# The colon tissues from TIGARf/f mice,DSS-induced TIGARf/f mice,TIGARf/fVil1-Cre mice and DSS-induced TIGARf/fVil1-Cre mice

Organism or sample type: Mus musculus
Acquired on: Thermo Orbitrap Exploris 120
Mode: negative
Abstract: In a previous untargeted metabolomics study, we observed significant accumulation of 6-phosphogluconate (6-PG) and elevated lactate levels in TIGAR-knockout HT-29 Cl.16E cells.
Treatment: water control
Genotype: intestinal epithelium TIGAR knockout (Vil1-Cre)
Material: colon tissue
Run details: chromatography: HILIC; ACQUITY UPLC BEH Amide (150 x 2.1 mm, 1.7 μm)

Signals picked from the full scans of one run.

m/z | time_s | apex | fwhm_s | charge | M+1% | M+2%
141.0169 | 364 | 2.5e8 | 4 | 1 | 4 | 1
715.0382 | 364 | 3.5e7 | 3 | 1 | 21 | 5
797.0413 | 364 | 1.4e7 | 3 | 1 | 22 | 6
879.0442 | 364 | 8.0e6 | 3 | 1 | 25 | 8
202.0788 | 364 | 5.6e6 | 3 | 1 | 11 | -
70.3377 | 364 | 2.3e6 | 3 | - | - | -
537.0165 | 364 | 1.4e6 | 4 | 1 | 20 | -
1002.0495 | 364 | 1.3e6 | 3 | 2 | 65 | -
373.0100 | 365 | 1.9e6 | 4 | - | - | -
203.0870 | 365 | 1.3e6 | 3 | - | - | -
738.9993 | 365 | 1.2e6 | 5 | 1 | 25 | -
903.0056 | 365 | 1.4e6 | 4 | - | - | -
985.0088 | 365 | 1.6e6 | 4 | - | - | -
143.9914 | 367 | 2.5e6 | 7 | 1 | 3 | -
119.0170 | 367 | 1.2e6 | 8 | 1 | 5 | -
221.0307 | 368 | 1.7e6 | 4 | - | - | -
134.0473 | 369 | 1.9e6 | 5 | 1 | 6 | -
85.0043 | 369 | 1.2e6 | 17 | 1 | 2 | -
146.9660 | 373 | 5.2e6 | 17 | - | - | -
88.0404 | 383 | 2.0e6 | 1 | - | - | -
88.0404 | 385 | 4.7e7 | 2 | - | - | -
215.0398 | 385 | 2.1e6 | 3 | 1 | 5 | -
283.1137 | 386 | 8.4e6 | 3 | 1 | 8 | 1
212.0653 | 386 | 1.3e6 | 4 | 1 | 8 | -
130.0623 | 386 | 8.8e6 | 2 | 1 | 5 | 1
89.0437 | 386 | 1.6e6 | 2 | 1 | 13 | -
88.0404 | 386 | 5.0e7 | 2 | 1 | 0 | -
436.1647 | 386 | 1.3e6 | 3 | 1 | 13 | 3
245.0432 | 388 | 3.8e6 | 2 | 1 | 7 | 2
74.0247 | 401 | 2.6e6 | 1 | - | - | -
146.9660 | 402 | 5.8e6 | 23 | - | - | -
74.0248 | 402 | 3.0e6 | 2 | 1 | 2 | -
319.0912 | 411 | 1.4e6 | 3 | 1 | 12 | -
242.0799 | 412 | 8.0e7 | 2 | 1 | 7 | 1
316.1167 | 412 | 4.9e7 | 2 | 1 | 11 | 2
573.2195 | 412 | 5.8e6 | 2 | 1 | 20 | 5
299.1014 | 412 | 3.4e6 | 2 | 1 | 10 | 2
830.3223 | 412 | 1.6e6 | 2 | 1 | 31 | -
128.0354 | 412 | 1.5e6 | 3 | 1 | 6 | -
145.0619 | 412 | 2.7e7 | 3 | 1 | 6 | 1
127.0514 | 412 | 4.8e6 | 3 | 1 | 5 | 2
402.1643 | 412 | 4.2e6 | 3 | 1 | 16 | 3
398.1194 | 412 | 1.4e6 | 3 | 1 | 14 | -
313.1130 | 412 | 5.7e6 | 3 | 1 | 10 | 2
230.0395 | 413 | 5.5e6 | 5 | 1 | 6 | 1
101.0244 | 415 | 1.3e6 | 2 | 1 | 4 | -
117.0194 | 416 | 2.5e7 | 2 | 1 | 4 | 1
99.0088 | 416 | 1.5e6 | 1 | 1 | 5 | -
73.0295 | 417 | 9.0e6 | 2 | 1 | 3 | -
104.0353 | 418 | 1.2e6 | 3 | - | - | -
179.0561 | 420 | 6.5e7 | 2 | 1 | 7 | 1
239.0772 | 420 | 1.1e7 | 2 | 1 | 9 | 2
161.0456 | 420 | 7.1e6 | 2 | 1 | 7 | 1
215.0328 | 420 | 2.9e6 | 2 | 1 | 8 | 36
104.0354 | 420 | 1.9e6 | 2 | 1 | 4 | -
87.0088 | 420 | 1.5e6 | 2 | 1 | 5 | -
182.0224 | 420 | 1.9e6 | 3 | 1 | 5 | -
99.0088 | 420 | 1.4e6 | 2 | 1 | 5 | -
73.0295 | 420 | 6.4e6 | 2 | 1 | 4 | 1
99.0090 | 421 | 1.2e6 | 2 | 1 | 5 | -
141.0170 | 421 | 4.4e6 | 265 | - | - | -
214.0486 | 425 | 3.1e7 | 2 | 1 | 6 | 1
299.0262 | 425 | 1.5e6 | 2 | 1 | 7 | 2
451.0862 | 425 | 1.2e6 | 2 | 1 | 11 | 4
296.0517 | 425 | 1.2e6 | 2 | 1 | 9 | 2
388.1092 | 425 | 1.3e6 | 2 | 1 | 14 | 3
115.0037 | 427 | 2.0e6 | 1 | 1 | 5 | 1
71.0139 | 427 | 1.8e6 | 2 | 1 | 4 | -
146.9660 | 430 | 4.4e6 | 23 | - | - | -
174.0408 | 435 | 3.8e6 | 2 | 1 | 7 | 1
174.0408 | 439 | 1.2e6 | 2 | 1 | 6 | -
183.9707 | 439 | 1.7e6 | 3 | - | - | -
146.0459 | 440 | 1.1e8 | 3 | 1 | 5 | 1
128.0354 | 440 | 2.2e7 | 3 | 1 | 6 | 1
102.0561 | 440 | 1.4e7 | 3 | 1 | 5 | -
315.0810 | 440 | 9.0e6 | 3 | 1 | 11 | 2
337.0630 | 440 | 3.4e6 | 3 | 1 | 11 | 2
168.0278 | 440 | 2.8e6 | 5 | 1 | 6 | -
528.0801 | 440 | 1.1e6 | 3 | 1 | 19 | -
359.0442 | 440 | 2.2e6 | 4 | 1 | 11 | -
202.0788 | 440 | 1.2e6 | 3 | 1 | 10 | -
231.0234 | 441 | 3.5e6 | 3 | 1 | 6 | 2
146.9660 | 446 | 4.7e6 | 25 | 1 | 0 | 1
85.0043 | 446 | 1.7e6 | 3 | 1 | 2 | -
132.0303 | 450 | 5.5e6 | 9 | 1 | 5 | 1
346.0552 | 458 | 2.1e6 | 14 | 1 | 12 | 2
628.0561 | 467 | 2.1e6 | 2 | 1 | 19 | 5
606.0743 | 467 | 1.0e7 | 2 | 1 | 21 | 5
133.0143 | 467 | 1.2e6 | 4 | - | - | -
662.1019 | 468 | 3.8e6 | 3 | 1 | 26 | 6
540.0537 | 468 | 3.3e6 | 3 | 1 | 17 | 4
333.0593 | 471 | 2.1e6 | 2 | 1 | 11 | 2
96.9601 | 473 | 1.9e6 | 1 | - | - | -
613.1399 | 475 | 1.5e6 | 2 | 1 | 23 | 6
133.0143 | 475 | 2.2e6 | 3 | 1 | 5 | -
96.9601 | 475 | 4.7e6 | 3 | - | - | -
194.9059 | 475 | 2.0e6 | 2 | - | - | -
565.0478 | 480 | 4.6e6 | 2 | 1 | 17 | 5
78.9590 | 484 | 2.9e6 | 5 | - | - | -
133.0143 | 484 | 1.7e6 | 4 | 1 | 5 | -
